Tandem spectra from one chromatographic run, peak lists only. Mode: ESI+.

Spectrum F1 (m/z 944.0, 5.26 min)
```text
peak 559.3 / 15
peak 686.7 / 12
peak 711.2 / 11
peak 727.0 / 19
peak 756.1 / 13
peak 776.6 / 17
peak 788.1 / 15
peak 798.1 / 8
peak 803.7 / 12
peak 813.7 / 13
peak 820.6 / 13
peak 824.7 / 17
peak 831.8 / 18
peak 834.7 / 14
peak 838.3 / 10
peak 853.3 / 12
peak 855.6 / 12
peak 866.6 / 10
peak 869.6 / 9
peak 879.0 / 9
peak 915.3 / 8
peak 944.0 / 100
```

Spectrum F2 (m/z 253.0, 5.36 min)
```text
peak 102.4 / 15
peak 176.9 / 17
peak 181.4 / 16
peak 184.9 / 16
peak 198.9 / 24
peak 199.1 / 15
peak 199.9 / 16
peak 209.0 / 15
peak 209.4 / 16
peak 212.9 / 15
peak 215.9 / 16
peak 216.9 / 41
peak 217.0 / 15
peak 226.5 / 16
peak 226.9 / 17
peak 230.9 / 17
peak 231.9 / 23
peak 235.0 / 100
peak 235.9 / 16
peak 236.9 / 30
peak 238.9 / 18
peak 253.0 / 38
```

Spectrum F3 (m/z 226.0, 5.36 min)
```text
peak 123.0 / 29
peak 132.9 / 31
peak 144.0 / 26
peak 149.9 / 28
peak 156.0 / 27
peak 157.0 / 38
peak 159.9 / 26
peak 165.9 / 26
peak 166.9 / 35
peak 167.0 / 64
peak 176.0 / 32
peak 185.0 / 100
peak 193.0 / 36
peak 196.9 / 39
peak 201.9 / 34
peak 203.0 / 33
peak 203.0 / 27
peak 207.1 / 31
peak 208.0 / 81
peak 211.5 / 29
peak 218.6 / 28
peak 226.0 / 29
```

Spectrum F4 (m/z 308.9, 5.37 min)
```text
peak 135.1 / 39
peak 211.1 / 38
peak 215.9 / 46
peak 216.0 / 44
peak 216.4 / 47
peak 226.9 / 47
peak 242.9 / 44
peak 246.9 / 45
peak 251.9 / 100
peak 252.9 / 40
peak 255.9 / 40
peak 258.9 / 42
peak 276.9 / 42
peak 280.1 / 52
peak 281.6 / 47
peak 282.4 / 41
peak 284.2 / 56
peak 284.9 / 42
peak 290.9 / 48
peak 291.1 / 41
peak 299.9 / 69
peak 300.8 / 42
```

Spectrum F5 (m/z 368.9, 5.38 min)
```text
peak 250.2 / 41
peak 264.9 / 43
peak 269.1 / 49
peak 276.1 / 41
peak 280.9 / 43
peak 280.9 / 51
peak 291.4 / 43
peak 291.9 / 67
peak 302.1 / 53
peak 312.6 / 70
peak 323.4 / 61
peak 325.1 / 48
peak 325.2 / 51
peak 327.2 / 60
peak 329.9 / 100
peak 336.9 / 52
peak 341.2 / 55
peak 346.2 / 52
peak 354.9 / 56
peak 355.6 / 49
peak 365.0 / 44
peak 367.2 / 48
```

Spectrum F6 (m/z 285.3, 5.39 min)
```text
peak 222.9 / 44
peak 225.4 / 48
peak 226.9 / 52
peak 226.9 / 48
peak 230.9 / 55
peak 235.0 / 67
peak 242.9 / 58
peak 253.0 / 58
peak 254.4 / 47
peak 254.9 / 46
peak 257.0 / 51
peak 260.9 / 100
peak 261.9 / 58
peak 265.1 / 75
peak 268.9 / 63
peak 269.9 / 48
peak 271.9 / 51
peak 272.6 / 52
peak 273.0 / 49
peak 274.9 / 61
peak 282.9 / 57
peak 283.2 / 53
```

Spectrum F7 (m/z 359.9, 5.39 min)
```text
peak 205.9 / 78
peak 228.9 / 74
peak 236.9 / 91
peak 238.9 / 80
peak 249.1 / 66
peak 251.4 / 72
peak 260.9 / 75
peak 270.9 / 74
peak 273.4 / 80
peak 285.9 / 89
peak 288.9 / 98
peak 295.6 / 94
peak 297.9 / 80
peak 304.9 / 74
peak 311.9 / 69
peak 312.9 / 71
peak 318.9 / 100
peak 325.9 / 89
peak 328.9 / 89
peak 329.9 / 98
peak 331.2 / 71
peak 332.4 / 75
```

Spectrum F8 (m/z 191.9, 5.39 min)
```text
peak 101.0 / 51
peak 109.9 / 58
peak 113.3 / 40
peak 126.0 / 40
peak 126.0 / 38
peak 150.0 / 42
peak 151.0 / 41
peak 152.1 / 57
peak 152.9 / 100
peak 155.0 / 54
peak 155.0 / 45
peak 166.9 / 65
peak 168.9 / 42
peak 169.0 / 63
peak 171.0 / 52
peak 174.0 / 55
peak 176.0 / 73
peak 177.0 / 52
peak 180.5 / 58
peak 181.0 / 40
peak 182.0 / 47
peak 188.0 / 51
```

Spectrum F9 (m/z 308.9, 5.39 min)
```text
peak 143.6 / 58
peak 143.9 / 39
peak 204.9 / 40
peak 215.9 / 40
peak 232.9 / 46
peak 245.9 / 51
peak 247.0 / 40
peak 250.9 / 39
peak 252.9 / 44
peak 265.9 / 42
peak 268.9 / 46
peak 272.9 / 62
peak 273.6 / 43
peak 274.6 / 43
peak 274.9 / 42
peak 277.0 / 43
peak 281.6 / 39
peak 286.9 / 76
peak 288.9 / 48
peak 295.4 / 54
peak 296.9 / 45
peak 309.1 / 100
```

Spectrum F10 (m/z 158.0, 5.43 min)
```text
peak 98.0 / 81
peak 98.0 / 37
peak 101.9 / 39
peak 107.0 / 75
peak 110.1 / 43
peak 111.0 / 38
peak 116.0 / 40
peak 117.0 / 41
peak 124.9 / 39
peak 125.0 / 37
peak 125.0 / 44
peak 126.0 / 45
peak 134.0 / 53
peak 135.9 / 30
peak 139.0 / 45
peak 143.0 / 100
peak 143.5 / 56
peak 145.5 / 55
peak 151.0 / 38
peak 153.0 / 48
peak 155.0 / 38
peak 158.1 / 50
```

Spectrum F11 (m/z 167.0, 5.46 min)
```text
peak 105.4 / 25
peak 110.0 / 28
peak 116.0 / 20
peak 120.1 / 16
peak 121.0 / 13
peak 126.0 / 100
peak 130.0 / 20
peak 132.5 / 24
peak 136.5 / 22
peak 137.0 / 22
peak 139.9 / 9
peak 142.0 / 27
peak 144.0 / 33
peak 145.5 / 22
peak 148.5 / 27
peak 150.5 / 20
peak 156.0 / 15
```

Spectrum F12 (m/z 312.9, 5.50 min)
```text
peak 141.9 / 31
peak 185.1 / 32
peak 208.9 / 29
peak 214.9 / 29
peak 243.2 / 39
peak 254.4 / 31
peak 260.9 / 54
peak 269.9 / 30
peak 276.9 / 98
peak 277.9 / 35
peak 280.5 / 39
peak 284.1 / 36
peak 289.2 / 38
peak 290.9 / 46
peak 292.4 / 32
peak 293.0 / 42
peak 294.9 / 95
peak 295.2 / 59
peak 295.9 / 100
peak 299.9 / 34
peak 300.4 / 31
peak 313.2 / 41
```

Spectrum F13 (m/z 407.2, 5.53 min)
```text
peak 184.9 / 54
peak 293.9 / 46
peak 310.4 / 47
peak 313.4 / 44
peak 334.9 / 47
peak 341.9 / 47
peak 348.9 / 46
peak 350.9 / 49
peak 355.9 / 41
peak 357.0 / 48
peak 357.3 / 44
peak 359.1 / 44
peak 359.2 / 43
peak 359.9 / 42
peak 363.9 / 47
peak 369.2 / 47
peak 371.2 / 58
peak 375.9 / 46
peak 381.6 / 41
peak 384.7 / 47
peak 388.7 / 47
peak 407.2 / 100
```

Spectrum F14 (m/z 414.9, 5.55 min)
```text
peak 136.9 / 44
peak 197.0 / 45
peak 215.0 / 55
peak 238.1 / 59
peak 262.9 / 48
peak 271.9 / 55
peak 312.8 / 61
peak 314.9 / 50
peak 319.9 / 67
peak 320.9 / 44
peak 329.9 / 45
peak 330.4 / 45
peak 332.2 / 56
peak 342.9 / 54
peak 355.9 / 50
peak 364.9 / 57
peak 368.9 / 78
peak 369.2 / 53
peak 379.9 / 49
peak 382.5 / 59
peak 395.2 / 53
peak 413.3 / 100
```

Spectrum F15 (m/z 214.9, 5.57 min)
```text
peak 138.9 / 56
peak 144.9 / 38
peak 157.1 / 44
peak 161.5 / 49
peak 164.9 / 61
peak 166.5 / 56
peak 175.9 / 49
peak 176.9 / 38
peak 184.0 / 38
peak 184.1 / 38
peak 185.1 / 43
peak 186.9 / 38
peak 187.0 / 61
peak 188.9 / 56
peak 191.9 / 100
peak 192.9 / 43
peak 193.9 / 52
peak 194.9 / 37
peak 197.0 / 40
peak 200.9 / 44
peak 208.0 / 39
peak 210.0 / 56
```

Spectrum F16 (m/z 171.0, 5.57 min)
```text
peak 114.6 / 14
peak 116.9 / 15
peak 118.9 / 16
peak 128.0 / 21
peak 130.0 / 100
peak 131.0 / 16
peak 134.9 / 43
peak 136.0 / 23
peak 136.9 / 16
peak 140.5 / 14
peak 145.5 / 21
peak 146.0 / 16
peak 147.0 / 15
peak 148.0 / 49
peak 150.0 / 14
peak 155.0 / 17
peak 159.5 / 20
peak 161.0 / 26
peak 162.0 / 14
peak 167.6 / 17
peak 168.0 / 15
peak 171.0 / 17
```

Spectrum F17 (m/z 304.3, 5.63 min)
```text
peak 168.6 / 35
peak 215.9 / 38
peak 218.9 / 32
peak 230.9 / 30
peak 232.9 / 32
peak 233.9 / 38
peak 237.9 / 28
peak 245.9 / 35
peak 247.1 / 42
peak 249.9 / 47
peak 262.6 / 36
peak 262.9 / 33
peak 263.9 / 32
peak 266.4 / 55
peak 268.0 / 27
peak 268.4 / 25
peak 269.9 / 32
peak 272.9 / 28
peak 284.4 / 36
peak 289.9 / 32
peak 299.9 / 35
peak 304.3 / 100
```

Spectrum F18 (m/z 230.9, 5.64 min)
```text
peak 106.8 / 63
peak 116.3 / 63
peak 134.9 / 66
peak 146.9 / 100
peak 151.0 / 63
peak 152.0 / 59
peak 158.9 / 66
peak 180.1 / 76
peak 182.9 / 80
peak 187.0 / 61
peak 188.9 / 66
peak 191.9 / 59
peak 192.9 / 76
peak 195.9 / 87
peak 200.9 / 66
peak 203.4 / 96
peak 204.9 / 66
peak 205.9 / 76
peak 207.6 / 79
peak 212.9 / 79
peak 229.1 / 63
peak 230.9 / 61
```

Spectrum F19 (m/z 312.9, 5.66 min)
```text
peak 114.0 / 40
peak 157.0 / 33
peak 212.9 / 36
peak 245.9 / 39
peak 253.9 / 37
peak 273.4 / 39
peak 276.9 / 100
peak 278.9 / 44
peak 280.0 / 41
peak 291.4 / 33
peak 291.9 / 33
peak 292.9 / 34
peak 294.9 / 71
peak 295.9 / 38
peak 296.9 / 33
peak 299.9 / 64
peak 300.9 / 35
peak 301.4 / 35
peak 302.9 / 33
peak 308.9 / 37
peak 313.2 / 34
peak 313.3 / 43
```

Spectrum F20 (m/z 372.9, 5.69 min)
```text
peak 271.9 / 21
peak 283.4 / 16
peak 288.9 / 17
peak 289.5 / 29
peak 291.4 / 26
peak 293.9 / 16
peak 318.9 / 16
peak 320.9 / 17
peak 321.4 / 20
peak 321.9 / 19
peak 331.0 / 22
peak 331.2 / 16
peak 334.1 / 17
peak 336.9 / 23
peak 339.0 / 18
peak 339.9 / 24
peak 341.2 / 21
peak 345.2 / 18
peak 345.4 / 16
peak 354.9 / 100
peak 355.9 / 22
peak 372.9 / 17
```

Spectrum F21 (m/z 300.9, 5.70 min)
```text
peak 155.1 / 33
peak 177.9 / 32
peak 194.9 / 39
peak 195.9 / 33
peak 212.2 / 35
peak 212.9 / 100
peak 216.9 / 38
peak 220.9 / 42
peak 222.4 / 39
peak 222.9 / 42
peak 230.9 / 81
peak 231.9 / 41
peak 233.9 / 36
peak 244.1 / 32
peak 245.9 / 40
peak 248.9 / 36
peak 254.4 / 38
peak 256.9 / 32
peak 258.9 / 33
peak 270.5 / 47
peak 286.9 / 39
peak 299.2 / 33
```

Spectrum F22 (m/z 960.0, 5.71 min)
```text
peak 371.2 / 39
peak 542.8 / 5
peak 628.7 / 31
peak 651.8 / 56
peak 707.0 / 41
peak 732.1 / 10
peak 735.6 / 40
peak 765.7 / 26
peak 779.1 / 8
peak 780.6 / 33
peak 804.8 / 39
peak 811.8 / 34
peak 811.9 / 10
peak 823.6 / 26
peak 848.6 / 39
peak 916.1 / 36
peak 933.3 / 42
peak 943.2 / 11
peak 944.6 / 25
peak 960.0 / 100
peak 960.3 / 23
```

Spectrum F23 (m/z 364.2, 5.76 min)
```text
peak 184.9 / 27
peak 193.9 / 28
peak 232.4 / 29
peak 239.5 / 33
peak 246.4 / 38
peak 264.1 / 32
peak 266.9 / 34
peak 278.9 / 27
peak 287.0 / 32
peak 291.4 / 32
peak 315.9 / 31
peak 318.9 / 28
peak 321.5 / 27
peak 324.4 / 37
peak 327.9 / 43
peak 329.9 / 65
peak 330.2 / 30
peak 330.4 / 32
peak 330.9 / 34
peak 336.9 / 28
peak 339.2 / 35
peak 364.3 / 100
```

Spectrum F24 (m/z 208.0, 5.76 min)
```text
peak 102.9 / 33
peak 107.0 / 33
peak 112.9 / 43
peak 123.9 / 38
peak 135.0 / 50
peak 139.0 / 66
peak 148.9 / 36
peak 150.9 / 39
peak 157.0 / 42
peak 158.0 / 40
peak 158.4 / 36
peak 162.0 / 52
peak 167.0 / 60
peak 173.4 / 39
peak 176.0 / 47
peak 177.6 / 39
peak 183.9 / 37
peak 185.0 / 100
peak 186.0 / 33
peak 187.4 / 38
peak 194.0 / 42
peak 195.1 / 36
```

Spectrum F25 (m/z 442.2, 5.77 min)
```text
peak 287.6 / 36
peak 295.3 / 37
peak 307.9 / 50
peak 332.6 / 46
peak 336.2 / 36
peak 340.6 / 50
peak 341.2 / 37
peak 346.4 / 52
peak 351.8 / 45
peak 352.9 / 50
peak 357.9 / 50
peak 362.8 / 36
peak 366.9 / 37
peak 368.4 / 100
peak 385.8 / 40
peak 386.9 / 36
peak 389.9 / 38
peak 391.8 / 36
peak 394.8 / 38
peak 394.9 / 42
peak 397.8 / 34
peak 419.8 / 37
```

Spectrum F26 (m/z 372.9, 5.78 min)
```text
peak 98.2 / 35
peak 218.9 / 32
peak 227.2 / 34
peak 307.9 / 54
peak 309.9 / 43
peak 310.9 / 38
peak 316.6 / 36
peak 317.0 / 39
peak 328.1 / 38
peak 334.9 / 38
peak 335.4 / 42
peak 336.9 / 40
peak 348.6 / 39
peak 349.2 / 38
peak 349.5 / 38
peak 351.9 / 41
peak 354.4 / 37
peak 354.9 / 76
peak 358.9 / 34
peak 371.2 / 67
peak 372.9 / 100
peak 373.0 / 35
```

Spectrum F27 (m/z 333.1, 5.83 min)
```text
peak 233.9 / 50
peak 239.0 / 46
peak 239.9 / 44
peak 256.0 / 43
peak 258.9 / 38
peak 269.9 / 42
peak 270.9 / 40
peak 277.8 / 35
peak 280.9 / 43
peak 282.4 / 58
peak 283.9 / 35
peak 290.9 / 61
peak 293.6 / 36
peak 293.9 / 37
peak 294.9 / 100
peak 295.9 / 34
peak 296.9 / 41
peak 300.4 / 35
peak 304.4 / 37
peak 307.9 / 39
peak 308.9 / 37
peak 317.9 / 37
```

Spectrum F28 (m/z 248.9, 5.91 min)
```text
peak 134.9 / 36
peak 147.1 / 50
peak 160.9 / 40
peak 182.0 / 36
peak 182.9 / 42
peak 185.9 / 41
peak 191.9 / 41
peak 193.6 / 42
peak 195.9 / 36
peak 197.9 / 43
peak 200.9 / 100
peak 202.4 / 37
peak 203.9 / 51
peak 206.0 / 41
peak 206.1 / 54
peak 206.4 / 45
peak 214.9 / 36
peak 223.5 / 43
peak 232.4 / 36
peak 233.0 / 48
peak 236.4 / 40
peak 247.2 / 40
```

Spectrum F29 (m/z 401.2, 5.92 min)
```text
peak 108.8 / 48
peak 173.1 / 51
peak 203.3 / 40
peak 270.1 / 44
peak 282.9 / 44
peak 289.9 / 36
peak 296.9 / 35
peak 310.4 / 37
peak 313.9 / 42
peak 317.1 / 51
peak 329.9 / 39
peak 339.8 / 39
peak 342.9 / 38
peak 353.2 / 36
peak 357.9 / 54
peak 363.9 / 35
peak 364.9 / 52
peak 367.9 / 38
peak 369.0 / 44
peak 374.4 / 50
peak 375.5 / 68
peak 401.2 / 100
```

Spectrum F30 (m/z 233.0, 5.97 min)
```text
peak 100.7 / 32
peak 113.0 / 31
peak 134.1 / 39
peak 160.0 / 34
peak 161.0 / 37
peak 165.0 / 38
peak 178.5 / 36
peak 180.9 / 37
peak 188.0 / 42
peak 191.0 / 34
peak 191.9 / 38
peak 194.9 / 39
peak 198.9 / 100
peak 209.5 / 36
peak 213.9 / 32
peak 216.0 / 34
peak 216.2 / 44
peak 216.9 / 44
peak 217.1 / 44
peak 230.9 / 51
peak 231.0 / 37
peak 233.0 / 56
```

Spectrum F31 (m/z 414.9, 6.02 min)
```text
peak 136.2 / 28
peak 149.1 / 34
peak 235.9 / 38
peak 255.9 / 30
peak 262.8 / 32
peak 283.4 / 28
peak 290.9 / 29
peak 332.9 / 29
peak 336.9 / 36
peak 342.3 / 100
peak 352.9 / 36
peak 372.2 / 29
peak 372.8 / 30
peak 372.9 / 36
peak 374.8 / 32
peak 377.0 / 35
peak 380.8 / 31
peak 383.0 / 44
peak 386.9 / 29
peak 390.2 / 36
peak 391.8 / 32
peak 413.3 / 29
```

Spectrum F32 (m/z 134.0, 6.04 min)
```text
peak 101.6 / 19
peak 107.1 / 56
peak 116.0 / 60
peak 116.9 / 51
peak 134.0 / 100
peak 134.1 / 11
```

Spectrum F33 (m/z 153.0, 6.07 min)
```text
peak 110.0 / 12
peak 112.0 / 35
peak 114.0 / 22
peak 116.9 / 47
peak 120.4 / 39
peak 130.0 / 30
peak 134.9 / 36
peak 135.0 / 28
peak 135.9 / 28
peak 137.0 / 39
peak 138.5 / 41
peak 153.0 / 100
```

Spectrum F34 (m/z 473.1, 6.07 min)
```text
peak 244.9 / 40
peak 276.2 / 44
peak 303.8 / 48
peak 304.2 / 39
peak 313.2 / 39
peak 318.2 / 38
peak 329.9 / 32
peak 347.2 / 35
peak 358.9 / 35
peak 361.5 / 39
peak 381.8 / 42
peak 386.2 / 35
peak 390.2 / 42
peak 394.3 / 38
peak 403.2 / 32
peak 403.5 / 45
peak 409.9 / 41
peak 424.2 / 37
peak 430.9 / 32
peak 447.8 / 43
peak 470.8 / 38
peak 473.1 / 100
```

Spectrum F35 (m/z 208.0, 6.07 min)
```text
peak 106.8 / 51
peak 134.9 / 45
peak 144.4 / 50
peak 151.6 / 43
peak 157.0 / 36
peak 157.9 / 43
peak 165.5 / 45
peak 166.9 / 63
peak 167.0 / 60
peak 168.0 / 44
peak 169.0 / 47
peak 171.0 / 48
peak 174.0 / 70
peak 175.0 / 52
peak 179.9 / 51
peak 180.0 / 59
peak 185.0 / 100
peak 186.0 / 40
peak 186.5 / 41
peak 194.9 / 41
peak 194.9 / 48
peak 196.5 / 37
```

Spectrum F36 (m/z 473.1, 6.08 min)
```text
peak 107.1 / 26
peak 167.1 / 28
peak 187.1 / 27
peak 189.1 / 24
peak 204.1 / 28
peak 213.9 / 26
peak 280.9 / 28
peak 303.2 / 27
peak 314.2 / 25
peak 332.9 / 24
peak 334.9 / 24
peak 340.8 / 36
peak 345.2 / 24
peak 372.9 / 29
peak 397.1 / 29
peak 409.0 / 26
peak 415.0 / 25
peak 427.7 / 32
peak 429.8 / 29
peak 430.9 / 25
peak 446.8 / 29
peak 473.1 / 100
```

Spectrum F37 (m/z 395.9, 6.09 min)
```text
peak 135.5 / 45
peak 211.9 / 67
peak 245.9 / 43
peak 248.9 / 45
peak 260.9 / 58
peak 263.9 / 42
peak 276.9 / 42
peak 306.0 / 52
peak 315.3 / 47
peak 320.9 / 43
peak 327.9 / 46
peak 336.9 / 77
peak 348.9 / 48
peak 349.9 / 54
peak 350.9 / 44
peak 354.9 / 53
peak 355.9 / 54
peak 356.9 / 76
peak 358.9 / 55
peak 364.9 / 44
peak 369.9 / 45
peak 377.9 / 100
```

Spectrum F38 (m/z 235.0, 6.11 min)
```text
peak 128.5 / 16
peak 132.9 / 17
peak 174.4 / 19
peak 175.9 / 26
peak 178.9 / 23
peak 185.9 / 18
peak 191.9 / 16
peak 192.9 / 17
peak 193.9 / 18
peak 195.0 / 22
peak 195.9 / 16
peak 199.0 / 23
peak 200.6 / 17
peak 200.9 / 30
peak 203.0 / 20
peak 210.1 / 17
peak 210.5 / 18
peak 211.8 / 18
peak 214.5 / 17
peak 216.9 / 50
peak 223.9 / 19
peak 235.0 / 100
```

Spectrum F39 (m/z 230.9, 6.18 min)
```text
peak 98.0 / 45
peak 134.9 / 40
peak 139.0 / 44
peak 153.0 / 37
peak 157.0 / 56
peak 170.0 / 37
peak 182.9 / 65
peak 186.9 / 38
peak 192.0 / 39
peak 196.9 / 38
peak 196.9 / 45
peak 200.8 / 33
peak 200.9 / 100
peak 201.4 / 48
peak 208.0 / 44
peak 210.9 / 41
peak 211.4 / 44
peak 212.9 / 50
peak 214.9 / 50
peak 216.0 / 51
peak 229.1 / 38
peak 230.9 / 34
```

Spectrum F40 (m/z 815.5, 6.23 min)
```text
peak 225.2 / 61
peak 342.2 / 84
peak 374.4 / 43
peak 549.3 / 74
peak 616.8 / 44
peak 628.4 / 90
peak 634.8 / 57
peak 668.7 / 38
peak 677.7 / 43
peak 697.7 / 44
peak 709.6 / 54
peak 720.0 / 56
peak 739.7 / 69
peak 741.2 / 52
peak 744.3 / 77
peak 748.2 / 30
peak 762.9 / 64
peak 763.7 / 18
peak 778.5 / 11
peak 782.7 / 79
peak 813.2 / 33
peak 815.5 / 100
```

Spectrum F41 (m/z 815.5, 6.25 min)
```text
peak 409.3 / 15
peak 410.3 / 20
peak 527.9 / 15
peak 600.7 / 13
peak 614.3 / 21
peak 614.7 / 18
peak 618.7 / 11
peak 620.6 / 16
peak 622.0 / 27
peak 642.7 / 13
peak 654.7 / 17
peak 720.8 / 13
peak 742.7 / 18
peak 801.1 / 19
peak 812.6 / 7
peak 813.0 / 17
peak 813.5 / 13
peak 815.5 / 100
peak 815.6 / 9
```

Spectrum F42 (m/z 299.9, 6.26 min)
```text
peak 132.0 / 58
peak 158.9 / 43
peak 187.4 / 62
peak 209.4 / 44
peak 212.9 / 43
peak 230.9 / 48
peak 230.9 / 45
peak 232.9 / 42
peak 233.9 / 41
peak 234.9 / 44
peak 242.4 / 47
peak 248.9 / 39
peak 252.9 / 47
peak 255.0 / 49
peak 257.3 / 42
peak 265.1 / 43
peak 267.0 / 52
peak 276.9 / 100
peak 279.9 / 57
peak 283.4 / 42
peak 287.1 / 40
peak 297.2 / 39
```

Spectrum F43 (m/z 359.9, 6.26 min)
```text
peak 145.1 / 42
peak 224.9 / 42
peak 229.0 / 41
peak 237.4 / 45
peak 252.9 / 42
peak 272.4 / 56
peak 273.9 / 48
peak 279.2 / 49
peak 284.9 / 42
peak 294.4 / 50
peak 299.9 / 45
peak 302.1 / 51
peak 302.9 / 51
peak 309.9 / 48
peak 311.9 / 47
peak 318.4 / 55
peak 321.9 / 43
peak 327.9 / 100
peak 329.9 / 56
peak 330.4 / 52
peak 338.9 / 43
peak 339.9 / 52
```

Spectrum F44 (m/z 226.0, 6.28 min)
```text
peak 95.5 / 45
peak 96.9 / 44
peak 97.7 / 48
peak 101.9 / 50
peak 138.1 / 56
peak 139.0 / 42
peak 157.0 / 81
peak 159.0 / 51
peak 167.0 / 88
peak 171.1 / 45
peak 172.6 / 54
peak 175.0 / 41
peak 177.0 / 43
peak 182.9 / 53
peak 183.1 / 42
peak 185.0 / 100
peak 191.9 / 59
peak 192.1 / 45
peak 192.9 / 46
peak 193.0 / 41
peak 209.1 / 45
peak 221.1 / 43
```

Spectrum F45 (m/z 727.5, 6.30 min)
```text
peak 107.7 / 36
peak 263.4 / 26
peak 301.1 / 15
peak 301.8 / 20
peak 399.9 / 17
peak 449.8 / 15
peak 476.8 / 10
peak 484.8 / 16
peak 513.9 / 14
peak 533.6 / 17
peak 562.8 / 13
peak 619.2 / 14
peak 621.1 / 12
peak 638.7 / 14
peak 643.5 / 15
peak 644.4 / 17
peak 689.3 / 10
peak 691.1 / 15
peak 707.7 / 15
peak 727.5 / 100
peak 727.5 / 15
peak 727.6 / 16
```

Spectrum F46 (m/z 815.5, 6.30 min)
```text
peak 286.2 / 33
peak 371.2 / 41
peak 399.3 / 43
peak 572.1 / 40
peak 604.0 / 30
peak 642.1 / 22
peak 644.7 / 26
peak 645.8 / 24
peak 656.9 / 29
peak 664.7 / 34
peak 680.7 / 25
peak 699.2 / 24
peak 707.7 / 19
peak 715.7 / 20
peak 724.7 / 14
peak 753.4 / 36
peak 757.6 / 28
peak 758.0 / 32
peak 778.7 / 30
peak 813.8 / 15
peak 815.5 / 100
peak 815.6 / 27
```

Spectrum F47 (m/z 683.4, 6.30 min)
```text
peak 292.0 / 21
peak 294.9 / 29
peak 388.9 / 29
peak 450.8 / 21
peak 457.3 / 16
peak 495.8 / 19
peak 507.3 / 24
peak 520.8 / 20
peak 527.8 / 26
peak 540.8 / 16
peak 573.8 / 29
peak 589.4 / 15
peak 597.3 / 21
peak 603.7 / 19
peak 604.8 / 21
peak 615.1 / 24
peak 627.3 / 22
peak 646.8 / 18
peak 680.5 / 20
peak 680.8 / 20
peak 683.4 / 100
peak 683.5 / 16
```

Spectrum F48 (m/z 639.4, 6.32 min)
```text
peak 230.1 / 17
peak 239.1 / 18
peak 342.9 / 20
peak 352.9 / 13
peak 410.8 / 12
peak 464.9 / 21
peak 482.9 / 16
peak 486.7 / 12
peak 513.3 / 15
peak 516.8 / 19
peak 521.4 / 25
peak 522.8 / 18
peak 528.8 / 21
peak 554.3 / 15
peak 555.8 / 15
peak 574.2 / 19
peak 586.8 / 15
peak 594.9 / 12
peak 625.7 / 16
peak 637.8 / 12
peak 639.4 / 100
peak 639.5 / 15
```

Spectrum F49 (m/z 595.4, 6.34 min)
```text
peak 232.1 / 14
peak 257.1 / 17
peak 345.0 / 15
peak 384.8 / 15
peak 400.3 / 13
peak 485.8 / 14
peak 507.8 / 20
peak 509.3 / 14
peak 514.0 / 14
peak 515.1 / 25
peak 516.8 / 13
peak 524.4 / 17
peak 529.4 / 20
peak 533.3 / 17
peak 534.8 / 12
peak 538.8 / 15
peak 550.8 / 17
peak 554.8 / 14
peak 557.8 / 23
peak 569.8 / 18
peak 570.3 / 16
peak 595.4 / 100
```

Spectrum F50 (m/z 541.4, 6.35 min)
```text
peak 213.2 / 48
peak 333.9 / 41
peak 334.6 / 41
peak 350.9 / 46
peak 354.1 / 55
peak 365.1 / 41
peak 376.8 / 38
peak 392.8 / 59
peak 401.7 / 49
peak 421.9 / 40
peak 464.3 / 40
peak 465.9 / 42
peak 480.5 / 42
peak 481.0 / 42
peak 498.5 / 100
peak 503.3 / 40
peak 507.5 / 49
peak 516.5 / 42
peak 518.5 / 50
peak 519.7 / 43
peak 520.8 / 47
peak 541.4 / 47
```

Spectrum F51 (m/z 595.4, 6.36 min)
```text
peak 186.1 / 9
peak 212.7 / 14
peak 300.9 / 11
peak 410.8 / 9
peak 410.9 / 9
peak 478.5 / 14
peak 479.1 / 9
peak 479.3 / 9
peak 492.8 / 11
peak 497.1 / 9
peak 502.8 / 12
peak 509.3 / 20
peak 509.8 / 13
peak 516.8 / 11
peak 519.7 / 9
peak 538.7 / 10
peak 548.8 / 11
peak 550.9 / 12
peak 568.8 / 9
peak 580.8 / 12
peak 593.8 / 9
peak 595.4 / 100
```

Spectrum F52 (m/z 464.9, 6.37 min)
```text
peak 188.1 / 38
peak 198.6 / 44
peak 259.9 / 35
peak 306.9 / 39
peak 339.2 / 39
peak 344.4 / 49
peak 387.8 / 38
peak 391.2 / 37
peak 399.1 / 43
peak 418.9 / 40
peak 420.9 / 35
peak 422.1 / 42
peak 425.8 / 51
peak 429.9 / 36
peak 433.8 / 45
peak 440.1 / 46
peak 442.2 / 42
peak 454.4 / 37
peak 463.1 / 43
peak 463.2 / 40
peak 463.3 / 100
peak 464.9 / 40
```

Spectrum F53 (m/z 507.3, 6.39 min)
```text
peak 200.1 / 41
peak 263.0 / 31
peak 287.2 / 29
peak 321.9 / 31
peak 327.3 / 40
peak 382.8 / 29
peak 389.8 / 32
peak 396.8 / 40
peak 399.6 / 34
peak 406.9 / 31
peak 409.9 / 33
peak 421.8 / 33
peak 440.8 / 36
peak 447.6 / 31
peak 461.2 / 36
peak 462.8 / 40
peak 463.1 / 30
peak 463.8 / 31
peak 466.9 / 39
peak 491.0 / 39
peak 505.3 / 35
peak 507.3 / 100
```

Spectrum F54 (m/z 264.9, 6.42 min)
```text
peak 144.2 / 45
peak 152.9 / 63
peak 185.0 / 44
peak 185.9 / 52
peak 199.0 / 38
peak 200.6 / 55
peak 208.9 / 60
peak 216.9 / 37
peak 219.9 / 43
peak 221.9 / 52
peak 224.4 / 44
peak 226.9 / 50
peak 229.0 / 43
peak 230.9 / 40
peak 235.0 / 100
peak 239.9 / 50
peak 240.1 / 62
peak 240.9 / 58
peak 244.9 / 52
peak 245.0 / 40
peak 245.1 / 44
peak 264.9 / 50
```

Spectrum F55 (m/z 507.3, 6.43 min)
```text
peak 234.0 / 43
peak 289.7 / 37
peak 289.8 / 27
peak 295.9 / 39
peak 312.9 / 38
peak 320.9 / 30
peak 369.4 / 34
peak 376.1 / 33
peak 397.2 / 30
peak 401.4 / 31
peak 407.4 / 32
peak 419.8 / 29
peak 421.2 / 29
peak 428.8 / 31
peak 433.2 / 32
peak 437.8 / 32
peak 439.8 / 31
peak 465.9 / 30
peak 469.1 / 29
peak 503.0 / 32
peak 504.2 / 27
peak 507.3 / 100
```

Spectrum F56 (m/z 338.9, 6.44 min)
```text
peak 148.1 / 51
peak 254.9 / 55
peak 254.9 / 48
peak 260.9 / 75
peak 265.1 / 43
peak 266.4 / 64
peak 275.8 / 70
peak 277.9 / 46
peak 279.5 / 73
peak 284.1 / 44
peak 289.9 / 66
peak 294.9 / 100
peak 295.9 / 41
peak 297.2 / 48
peak 299.9 / 48
peak 299.9 / 62
peak 309.1 / 38
peak 312.9 / 54
peak 318.9 / 43
peak 327.2 / 58
peak 333.8 / 40
peak 339.3 / 83
```

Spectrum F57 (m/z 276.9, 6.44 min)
```text
peak 102.1 / 19
peak 171.0 / 15
peak 181.0 / 16
peak 191.1 / 15
peak 198.9 / 43
peak 200.0 / 23
peak 208.9 / 15
peak 212.9 / 17
peak 216.9 / 77
peak 222.4 / 18
peak 224.9 / 16
peak 231.9 / 16
peak 234.7 / 15
peak 235.0 / 100
peak 235.0 / 16
peak 242.9 / 15
peak 249.4 / 18
peak 255.0 / 17
peak 258.0 / 21
peak 260.9 / 16
peak 263.4 / 23
peak 263.9 / 19
```

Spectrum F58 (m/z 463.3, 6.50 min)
```text
peak 135.2 / 20
peak 136.1 / 16
peak 215.1 / 17
peak 252.1 / 16
peak 255.2 / 18
peak 272.4 / 15
peak 316.9 / 19
peak 328.5 / 22
peak 348.9 / 22
peak 364.9 / 16
peak 381.8 / 16
peak 389.4 / 25
peak 408.8 / 17
peak 409.2 / 18
peak 410.8 / 16
peak 418.0 / 16
peak 419.2 / 19
peak 429.0 / 15
peak 438.3 / 26
peak 438.6 / 16
peak 452.9 / 16
peak 463.3 / 100
```

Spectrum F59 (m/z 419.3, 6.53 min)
```text
peak 137.0 / 38
peak 240.9 / 28
peak 266.9 / 33
peak 290.5 / 41
peak 294.8 / 27
peak 300.9 / 30
peak 305.8 / 29
peak 318.9 / 35
peak 339.8 / 32
peak 351.9 / 28
peak 355.3 / 29
peak 358.4 / 30
peak 358.6 / 30
peak 361.8 / 42
peak 366.9 / 41
peak 373.8 / 30
peak 377.9 / 32
peak 395.5 / 28
peak 408.9 / 32
peak 419.2 / 42
peak 419.3 / 100
peak 419.3 / 41
```

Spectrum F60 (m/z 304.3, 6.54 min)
```text
peak 148.9 / 43
peak 151.9 / 56
peak 159.9 / 55
peak 166.0 / 42
peak 195.9 / 46
peak 200.7 / 49
peak 212.2 / 43
peak 228.9 / 57
peak 230.9 / 47
peak 231.9 / 43
peak 232.9 / 46
peak 233.9 / 53
peak 237.9 / 80
peak 263.9 / 79
peak 271.4 / 48
peak 283.0 / 53
peak 283.9 / 55
peak 293.1 / 46
peak 299.9 / 71
peak 300.4 / 51
peak 301.9 / 56
peak 304.3 / 100
```

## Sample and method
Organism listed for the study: Montastraea annularis
MS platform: maXis
Study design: Microbial isolates associated with the coral Montastraea annularis were profiled by mass spectrometry for molecular networking. The runs include isolate extracts, a media blank and a solvent blank.
This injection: method: maXis
Study: M annularis microbial community isolates
MassIVE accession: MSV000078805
